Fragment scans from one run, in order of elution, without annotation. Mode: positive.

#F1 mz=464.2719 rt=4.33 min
above 60% of base peak: 461.2728, 227.1378, 125.1011, 245.1498, 431.2460, 251.1360, 189.1212, 462.2724. 25-60%: 95.0893, 213.1216, 170.0992, 461.2399, 149.1032, 231.1329, 139.0818, 107.0896, 165.0985, 167.0763, 167.1145, 261.1460, 157.0939, 175.1048.

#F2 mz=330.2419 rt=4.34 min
above 60% of base peak: 209.1261. 25-60%: 149.0660, 125.0649. 5-25%: 191.1149, 163.1191, 127.1170, 181.1302, 105.0378, 295.2030, 155.1131, 210.1297, 277.1921, 135.1222, 121.1062, 97.0690, 173.1033, 183.1461, 149.1016, 95.0891. below 5%: 145.1069, 121.0701.

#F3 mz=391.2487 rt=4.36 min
above 60% of base peak: 389.2097, 114.0703, 125.1010. 25-60%: 137.0658, 231.1322, 217.1520, 157.0938, 83.0883, 107.0891, 245.1495, 123.0853, 125.0649, 183.1090, 133.1058, 119.0899, 213.1228, 165.0979, 109.1046, 149.1038, 353.2649, 111.0851. 5-25%: 169.0929.

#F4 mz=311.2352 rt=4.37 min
above 60% of base peak: 149.0658, 125.1004, 123.0854, 107.0894, 85.0324, 149.1029, 133.1073, 127.1159, 121.1059. 25-60%: 151.1183, 147.1233, 93.0738, 109.1061, 144.0875, 163.1178, 135.1232, 109.0692, 119.0906, 145.1064, 125.0648, 131.0914, 137.1025.

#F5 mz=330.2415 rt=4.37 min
above 60% of base peak: 149.0659. 25-60%: 209.1261. 5-25%: 125.0648, 105.0377, 191.1149, 127.1167, 144.1442, 163.1196, 181.1294, 155.1129, 295.2035, 277.1938, 150.0685, 121.1063, 109.1064. below 5%: 135.1232, 210.1297, 149.1019, 107.0895.

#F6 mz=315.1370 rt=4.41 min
above 60% of base peak: 149.0664. 25-60%: 105.0379. 5-25%: 85.0312, 133.1064, 123.0868, 150.0695, 125.0642, 107.0904, 121.1075, 139.0808, 135.0866, 227.1282, 149.1388, 139.1165, 93.0743, 119.0908, 135.1220, 161.1039. below 5%: 105.0732, 255.1206, 109.0696, 109.1047.

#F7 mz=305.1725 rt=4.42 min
above 60% of base peak: 153.0250. 25-60%: 177.0627, 87.0476, 115.0809, 290.2244, 69.0368. 5-25%: 133.0902, 180.1098, 262.2286, 73.0666, 123.0846, 109.0808, 155.0766, 105.0741, 107.0912, 121.0705, 95.0902, 303.2210, 149.0654, 135.1214, 178.0637, 135.0879.

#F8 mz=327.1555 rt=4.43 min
above 60% of base peak: 327.1556, 223.1033, 209.1259, 299.0674. 25-60%: 213.0824, 125.0651, 268.0850. 5-25%: 163.1197, 154.1301, 285.0882, 191.1131, 127.1174, 314.0918, 107.0901, 172.1399, 313.0847, 181.1302, 135.0864, 137.1013, 119.0914, 97.0693, 123.0861.

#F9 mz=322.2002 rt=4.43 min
above 60% of base peak: 115.0799, 87.0475. 25-60%: 133.0916, 69.0367, 155.0771. 5-25%: 73.0676, 173.0893, 105.0589, 215.0293, 197.0220. below 5%: 219.1353.

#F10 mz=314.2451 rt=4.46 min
above 60% of base peak: 85.0317, 149.0656. 25-60%: 314.2451, 105.0376. 5-25%: 256.1482, 255.1704, 144.1078, 157.0557, 153.1344, 113.0649, 135.0865, 210.1387, 145.0244, 109.1050, 133.1062, 123.0854, 158.0340, 137.1009, 312.2681, 135.1221, 150.0676, 107.0893.

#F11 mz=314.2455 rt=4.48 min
above 60% of base peak: 85.0315, 149.0658. 25-60%: 105.0371. 5-25%: 314.2462, 256.1479, 113.0635, 255.1683, 157.0568, 144.1071, 158.0330, 153.1333, 145.0246, 210.1398, 276.2079, 150.0691, 133.1062, 119.0899, 270.1614, 105.0737, 95.0884, 107.0904, 100.0249.

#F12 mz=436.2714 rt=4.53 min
above 60% of base peak: 227.1369, 245.1481, 231.1318, 213.1205, 125.1009. 25-60%: 189.1197, 157.0923, 175.1031, 171.1090, 401.2332, 111.0847, 383.2232. 5-25%: 83.0888, 97.1047, 228.1402, 246.1523, 232.1359, 139.0804, 433.2393, 214.1241, 433.2726, 153.0974.

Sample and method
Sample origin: Homo sapiens
MS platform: impact
Sample: method: C18 RP-UHPLC, positive mode, Bruker Maxis Impact; material: Stool
Data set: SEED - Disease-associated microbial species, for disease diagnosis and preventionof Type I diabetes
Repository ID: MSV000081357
